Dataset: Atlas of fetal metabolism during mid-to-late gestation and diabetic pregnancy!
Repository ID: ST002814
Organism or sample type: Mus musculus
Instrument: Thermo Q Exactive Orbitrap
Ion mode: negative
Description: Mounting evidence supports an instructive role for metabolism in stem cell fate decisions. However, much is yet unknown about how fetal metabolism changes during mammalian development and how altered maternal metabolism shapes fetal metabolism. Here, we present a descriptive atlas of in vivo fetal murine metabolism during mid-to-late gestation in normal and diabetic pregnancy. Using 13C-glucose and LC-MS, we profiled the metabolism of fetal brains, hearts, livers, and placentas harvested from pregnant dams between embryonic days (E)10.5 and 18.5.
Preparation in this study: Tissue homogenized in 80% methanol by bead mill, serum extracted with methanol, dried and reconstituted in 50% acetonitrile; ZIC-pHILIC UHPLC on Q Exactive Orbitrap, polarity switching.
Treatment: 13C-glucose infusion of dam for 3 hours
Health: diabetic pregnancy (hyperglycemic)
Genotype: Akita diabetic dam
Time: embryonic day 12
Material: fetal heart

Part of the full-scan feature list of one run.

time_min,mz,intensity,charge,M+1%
19.01,561.7130,1.7e4,-,-
19.01,604.7369,1.6e4,-,-
19.01,612.6909,1.5e4,-,-
19.01,391.8172,1.5e4,-,-
19.01,644.6641,1.4e4,-,-
19.01,804.5831,1.3e4,-,-
19.01,503.7494,1.3e4,-,-
19.07,116.9715,1.9e5,-,-
19.07,414.7648,1.1e5,-,-
19.07,398.8166,8.1e4,-,-
19.07,262.9031,6.5e4,-,-
19.07,72.9752,6.1e4,-,-
19.07,242.8942,5.9e4,-,-
19.07,116.9500,5.6e4,-,-
19.07,596.6664,5.2e4,-,-
19.07,116.9666,4.8e4,-,-
19.07,160.9411,4.1e4,-,-
19.07,160.9272,3.9e4,-,-
19.07,256.8691,3.8e4,-,-
19.07,460.7533,3.7e4,-,-
19.07,160.9550,3.7e4,-,-
19.07,702.6299,3.4e4,-,-
19.07,618.6478,3.4e4,-,-
19.07,116.9914,3.1e4,-,-
19.07,400.8146,2.9e4,-,-
19.07,198.9342,2.9e4,-,-
19.07,141.9533,2.6e4,-,-
19.07,522.7522,2.5e4,-,-
19.07,620.6464,2.4e4,-,-
19.07,376.8090,2.4e4,-,-
19.07,160.9344,2.2e4,-,-
19.07,554.7262,2.2e4,-,-
19.07,740.5854,2.0e4,-,-
19.07,508.7314,1.9e4,-,-
19.07,569.7004,1.8e4,-,-
19.07,550.7227,1.7e4,-,-
19.07,95.9946,1.5e4,-,-
19.07,341.8201,1.3e4,-,-
19.12,436.7727,1.5e5,-,-
19.12,580.6928,6.8e4,-,-
19.12,558.7101,5.1e4,-,-
19.12,680.6480,4.1e4,-,-
19.12,582.6910,3.2e4,-,-
19.12,202.9168,2.4e4,-,-
19.12,718.6038,2.4e4,-,-
19.12,500.7453,2.0e4,-,-
19.12,660.6648,2.0e4,-,-
19.12,506.7521,2.0e4,-,-
19.12,894.4710,1.8e4,-,-
19.12,756.5593,1.8e4,-,-
19.12,764.6299,1.7e4,-,-
19.12,742.5832,1.5e4,-,-
19.12,501.7441,1.2e4,-,-
19.18,496.7101,9.8e4,-,-
19.18,182.9549,6.4e4,-,-
19.18,818.5604,2.3e4,-,-
19.18,840.5402,2.1e4,-,-
19.18,644.6912,2.0e4,-,-
19.18,562.7120,1.9e4,-,-
19.18,511.7353,1.8e4,-,-
19.18,544.7347,1.6e4,-,-
19.18,636.6194,1.5e4,-,-
19.18,880.4947,1.3e4,-,-
19.24,116.9742,9.3e4,-,-
19.24,498.7081,4.4e4,-,-
19.24,620.7107,2.8e4,-,-
19.24,598.6643,2.8e4,-,-
19.24,802.5861,2.5e4,-,-
19.24,634.6214,2.4e4,-,-
19.24,878.4969,2.3e4,-,-
19.24,856.5143,1.8e4,-,-
19.24,698.6200,1.6e4,-,-
19.24,538.6994,1.5e4,-,-
19.24,720.6661,1.2e4,-,-
19.24,726.6741,1.2e4,-,-
19.30,512.6835,3.6e4,-,-
19.30,416.7627,3.4e4,-,-
19.30,560.7083,2.1e4,-,-
19.30,498.7727,1.6e4,-,-
19.30,842.5380,1.5e4,-,-
19.35,125.9584,2.0e4,-,-
19.35,674.6400,1.8e4,-,-
19.35,522.7261,1.7e4,-,-
19.35,94.0284,8.9e3,-,-
19.41,438.7705,5.7e4,-,-
19.41,514.6819,2.4e4,-,-
19.41,734.5768,1.3e4,-,-
19.41,325.8462,1.2e4,-,-
19.47,474.7288,6.1e4,-,-
19.47,376.7703,4.7e4,-,-
19.47,696.6218,2.3e4,-,-
19.47,612.6399,1.9e4,-,-
19.47,682.6464,1.7e4,-,-
19.47,576.6820,1.3e4,-,-
19.47,112.9978,1.2e4,-,-
19.47,614.6377,1.1e4,-,-
19.52,658.6662,3.6e4,-,-
19.52,538.7264,2.9e4,-,-
19.52,476.7265,2.8e4,-,-
19.52,636.6845,2.8e4,-,-
19.52,432.7365,1.8e4,-,-
19.52,598.7283,1.2e4,-,-
19.52,184.9849,1.2e4,-,-
19.52,72.0077,8.5e3,-,-
19.58,374.7723,1.2e5,-,-
19.58,536.7282,5.4e4,-,-
19.58,430.7383,3.7e4,-,-
19.58,396.7948,1.8e4,-,-
19.58,638.6828,1.6e4,-,-
19.58,117.9533,1.1e4,-,-
19.58,248.0793,1.0e4,-,-
19.63,161.9433,1.0e4,-,-
19.63,169.1220,7.5e3,-,-
19.69,314.8502,3.2e4,-,-
19.69,514.7093,1.4e4,-,-
19.69,518.7330,1.2e4,-,-
19.69,242.1754,7.9e3,-,-
19.75,340.8290,1.9e4,-,-
19.75,303.9658,1.7e4,-,-
19.75,392.7732,1.4e4,-,-
19.75,184.9683,1.3e4,-,-
19.75,354.8181,1.2e4,-,-
19.75,458.7978,1.0e4,-,-
19.75,436.7879,1.0e4,-,-
19.75,256.8951,9.3e3,-,-
19.75,234.9025,8.1e3,-,-
19.81,232.9043,5.2e4,-,-
19.81,365.9659,2.3e4,-,-
19.81,336.8078,2.0e4,-,-
19.81,498.7354,1.8e4,-,-
19.81,294.8507,1.8e4,-,-
19.81,272.8372,1.7e4,-,-
19.81,276.8944,1.6e4,-,-
19.81,190.8907,1.6e4,-,-
19.81,403.9218,1.5e4,-,-
19.81,269.0539,1.5e4,-,-
19.81,500.7342,1.2e4,-,-
19.81,502.7597,1.2e4,-,-
19.81,486.7857,1.1e4,-,-
19.81,480.7777,1.1e4,-,-
19.81,145.0857,8.9e3,-,-
19.81,462.7673,8.5e3,-,-
19.86,182.9370,7.1e4,-,-
19.86,254.8621,5.8e4,-,-
19.86,266.0100,5.2e4,-,-
19.86,380.8216,2.7e4,-,-
19.86,376.7989,2.6e4,-,-
19.86,442.7693,1.7e4,-,-
19.86,103.9975,1.3e4,-,-
19.86,420.8141,1.3e4,-,-
19.86,425.9037,1.2e4,-,-
19.86,166.0602,1.1e4,-,-
19.86,166.0301,9.3e3,-,-
19.92,172.9159,9.0e4,-,-
19.92,298.8761,4.7e4,-,-
19.92,278.8768,3.4e4,-,-
19.92,320.8333,2.9e4,-,-
19.92,364.8476,2.8e4,-,-
19.92,343.9582,2.1e4,-,-
19.92,222.9099,2.0e4,-,-
19.92,118.0495,2.0e4,-,-
19.92,324.8554,1.8e4,-,-
19.92,256.8628,1.8e4,-,-
19.92,482.7617,1.6e4,-,-
19.92,404.8399,1.4e4,-,-
19.92,338.8442,1.3e4,-,-
19.92,387.9484,1.3e4,-,-
19.92,266.8921,1.1e4,-,-
19.92,296.8555,1.1e4,-,-
19.92,358.8381,8.9e3,-,-
19.92,470.8114,8.6e3,-,-
19.92,280.8740,8.4e3,-,-
19.92,167.1177,7.9e3,-,-
19.98,216.9302,7.4e4,-,-
19.98,156.9382,4.4e4,-,-
19.98,360.8251,3.2e4,-,-
19.98,426.7949,2.0e4,-,-
19.98,409.9298,1.7e4,-,-
19.98,308.8813,1.5e4,-,-
19.98,466.7876,1.3e4,-,-
19.98,240.9211,1.2e4,-,-
19.98,388.8511,1.0e4,-,-
19.98,158.9361,1.0e4,-,-
19.98,192.9148,9.6e3,-,-
19.98,332.8644,9.1e3,-,-
19.98,306.8670,8.9e3,-,-
19.98,312.8747,8.6e3,-,-
20.04,238.8882,6.5e4,-,-
20.04,282.9024,5.1e4,-,-
20.04,210.9251,3.6e4,-,-
20.04,344.8511,3.3e4,-,-
20.04,327.9842,3.0e4,-,-
20.04,287.9920,2.2e4,-,-
20.04,306.0024,2.0e4,-,-
20.04,174.9169,2.0e4,-,-
20.04,178.9021,1.8e4,-,-
20.04,410.8222,1.8e4,-,-
20.04,322.8703,1.8e4,-,-
20.04,349.9920,1.6e4,-,-
20.04,371.9744,1.4e4,-,-
20.04,196.9310,1.3e4,-,-
20.04,316.8917,1.2e4,-,-
20.04,146.9852,1.1e4,-,-
20.04,322.8947,1.0e4,-,-
20.04,205.9159,9.9e3,-,-
20.04,276.8851,7.8e3,-,-
20.10,310.8769,6.3e4,-,-
20.10,288.8948,3.2e4,-,-
20.10,304.8598,2.6e4,-,-
20.10,393.9556,2.0e4,-,-
20.10,240.8892,1.9e4,-,-
20.10,250.9180,1.8e4,-,-
20.10,270.8924,1.5e4,-,-
20.10,316.8780,1.5e4,-,-
20.10,388.8663,1.2e4,-,-
20.10,450.8150,1.1e4,-,-
20.10,247.8884,9.2e3,-,-
20.10,318.8568,9.0e3,-,-
20.15,350.8693,2.9e4,-,-
20.15,348.8740,1.8e4,-,-
20.15,416.8405,1.5e4,-,-
20.15,280.8815,1.0e4,-,-
20.15,339.1990,9.5e3,-,-
20.21,184.9510,1.7e4,-,-
20.27,182.9563,6.5e4,-,-
20.33,394.8481,1.6e4,-,-
20.39,332.9003,1.5e4,-,-
20.39,292.9077,1.1e4,-,-
20.39,372.8919,1.0e4,-,-
20.45,228.9311,1.3e5,-,-
20.45,158.9427,2.9e4,-,-
20.45,334.8949,2.2e4,-,-
20.45,144.1097,8.3e3,-,-
20.45,244.9463,7.9e3,-,-
20.45,254.0696,7.1e3,-,-
20.50,182.9597,1.4e5,-,-
20.50,162.9590,5.1e4,-,-
20.50,224.9145,2.3e4,-,-
20.50,320.8901,7.6e3,-,-
20.56,188.9381,1.8e5,-,-
20.56,234.9440,4.0e4,-,-
20.56,160.9635,3.3e4,-,-
20.56,312.9010,2.0e4,-,-
20.56,340.8955,8.4e3,-,-
20.56,336.8671,8.4e3,-,-
20.56,116.0784,7.0e3,-,-
20.62,200.9562,1.3e5,-,-
20.62,184.9666,1.3e5,-,-
20.62,182.9993,1.7e4,-,-
20.62,234.9563,1.6e4,-,-
20.62,312.9136,1.6e4,-,-
20.62,400.8652,1.2e4,-,-
20.62,426.8534,8.7e3,-,-
20.62,258.8810,6.8e3,-,-
20.67,134.9841,9.9e4,-,-
20.67,206.9487,7.8e4,-,-
20.67,182.9350,7.1e4,-,-
20.67,246.9291,6.1e4,-,-
20.67,184.9314,2.3e4,-,-
20.67,260.9233,1.3e4,-,-
20.67,434.8406,8.4e3,-,-
20.67,248.0792,7.0e3,-,-
20.73,266.9286,6.0e4,-,-
20.73,183.0280,3.4e4,-,-
20.73,184.9898,1.8e4,-,-
20.73,227.9150,1.0e4,-,-
20.73,260.1286,8.1e3,-,-
20.73,235.1807,7.4e3,-,-
20.79,247.9108,1.3e4,-,-
20.79,294.9230,1.0e4,-,-
20.79,95.0018,6.8e3,-,-
20.85,182.8985,4.1e4,-,-
20.85,183.0300,3.2e4,-,-
20.85,184.8932,1.4e4,-,-
20.85,231.9142,1.3e4,-,-
20.85,178.9140,8.1e3,-,-
20.85,521.9541,7.7e3,-,-
20.91,306.9210,1.4e4,-,-
20.91,342.8714,9.7e3,-,-
20.91,247.9300,8.8e3,-,-
20.96,417.9743,8.7e3,-,-
20.96,234.1573,7.2e3,-,-
21.02,258.8908,1.1e4,-,-
21.02,248.9268,9.6e3,-,-
21.08,212.9743,1.0e4,-,-
21.14,366.8870,9.4e3,-,-
21.19,184.9515,1.8e4,-,-
21.19,167.0524,1.3e4,-,-
21.19,185.0273,1.1e4,-,-
21.19,114.9329,8.1e3,-,-
21.19,96.9868,7.1e3,-,-
21.25,182.9300,3.9e4,-,-
21.25,300.9158,2.3e4,-,-
21.25,181.9575,1.2e4,-,-
21.31,178.9743,3.6e4,-,-
21.31,234.9319,2.5e4,-,-
21.31,176.9408,2.5e4,-,-
21.31,294.9108,2.2e4,-,-
21.31,136.9607,1.4e4,-,-
21.36,194.9513,1.1e5,-,-
21.36,136.9481,1.2e4,-,-
21.36,190.9421,1.0e4,-,-
21.36,278.9219,9.4e3,-,-
21.36,268.9322,8.5e3,-,-
21.36,83.9927,8.4e3,-,-
21.36,184.9257,7.0e3,-,-
21.42,120.9709,1.5e5,-,-
21.42,258.9472,2.0e4,-,-
21.42,352.8935,9.7e3,-,-
21.42,144.9660,7.6e3,-,-
21.47,194.9634,2.8e4,-,-
21.47,78.9576,1.9e4,-,-
21.47,264.9076,1.1e4,-,-
21.47,358.8371,1.0e4,-,-
21.53,252.9426,1.5e4,-,-
21.53,271.9072,7.8e3,-,-
21.53,177.0909,6.9e3,-,-
21.58,118.9501,2.3e4,-,-
21.58,296.8817,2.3e4,-,-
21.58,196.9401,9.8e3,-,-
21.58,123.9007,7.4e3,-,-
21.64,182.9562,6.8e4,-,-
21.64,117.0393,7.2e3,-,-
21.70,182.9376,5.5e4,-,-
21.70,166.0604,1.6e4,-,-
21.70,166.0309,1.3e4,-,-
21.75,184.9892,1.8e4,-,-
21.75,96.9587,1.4e4,-,-
21.75,182.9989,1.3e4,-,-
21.75,166.0778,1.2e4,-,-
21.75,97.0281,6.8e3,-,-
21.82,260.9358,9.0e3,-,-
21.87,300.9040,2.9e4,-,-
21.87,192.9747,2.6e4,-,-
21.87,192.9184,1.6e4,-,-
21.87,156.9475,1.3e4,-,-
21.87,274.9249,1.1e4,-,-
21.87,198.9483,1.1e4,-,-
21.87,238.9098,8.1e3,-,-
21.93,182.8956,2.6e4,-,-
21.93,354.0411,2.3e4,-,-
21.93,254.9307,1.9e4,-,-
21.93,388.0285,1.3e4,-,-
21.93,328.8867,7.5e3,-,-
21.99,168.9598,6.4e4,-,-
21.99,288.0697,3.7e4,-,-
21.99,366.8750,1.1e4,-,-
22.04,184.9335,2.2e4,-,-
22.04,298.9397,1.2e4,-,-
22.04,157.0604,1.0e4,-,-
22.04,144.1097,9.7e3,-,-
22.04,173.9688,8.3e3,-,-
22.04,72.0077,7.7e3,-,-
22.10,154.9709,4.4e4,-,-
22.10,165.9420,1.8e4,-,-
22.10,76.9899,1.1e4,-,-
22.10,256.9015,8.4e3,-,-
22.10,234.9254,8.4e3,-,-
22.10,312.9119,8.4e3,-,-
22.10,276.9262,7.3e3,-,-
22.16,123.9450,3.1e4,-,-
22.16,138.9815,1.2e4,-,-
22.21,172.9691,1.5e5,-,-
22.21,99.0186,1.4e4,-,-
22.21,152.9256,1.1e4,-,-
22.27,152.9822,3.3e4,-,-
22.27,232.9487,1.9e4,-,-
22.27,208.9526,1.8e4,-,-
22.27,87.0186,9.9e3,-,-
22.27,118.9407,7.4e3,-,-
22.33,74.9924,5.3e4,-,-
22.33,154.9584,3.7e4,-,-
22.33,306.0805,1.1e4,-,-
22.33,438.0231,8.2e3,-,-
22.33,228.9395,7.9e3,-,-
22.38,142.9618,1.5e4,-,-
22.38,268.9195,1.4e4,-,-
22.38,212.9495,1.3e4,-,-
22.38,164.9382,8.6e3,-,-
22.44,182.9915,5.9e4,-,-
22.44,243.9798,3.3e4,-,-
22.44,113.0342,2.3e4,-,-
22.44,284.0479,1.8e4,-,-
22.44,100.0026,1.1e4,-,-
22.44,258.8810,9.7e3,-,-
22.44,292.9157,7.9e3,-,-
22.44,99.9702,7.3e3,-,-
22.44,366.8871,7.2e3,-,-
22.50,176.9347,6.5e4,-,-
22.56,134.9598,4.7e4,-,-
22.56,280.9048,2.7e4,-,-
22.56,190.9177,2.1e4,-,-
22.56,214.9328,1.9e4,-,-
22.56,132.9829,1.6e4,-,-
22.56,198.9165,1.5e4,-,-
22.56,133.0169,1.3e4,-,-
22.56,206.9364,1.2e4,-,-
22.56,112.9346,1.2e4,-,-
22.56,120.9951,1.2e4,-,-
22.56,235.9037,1.0e4,-,-
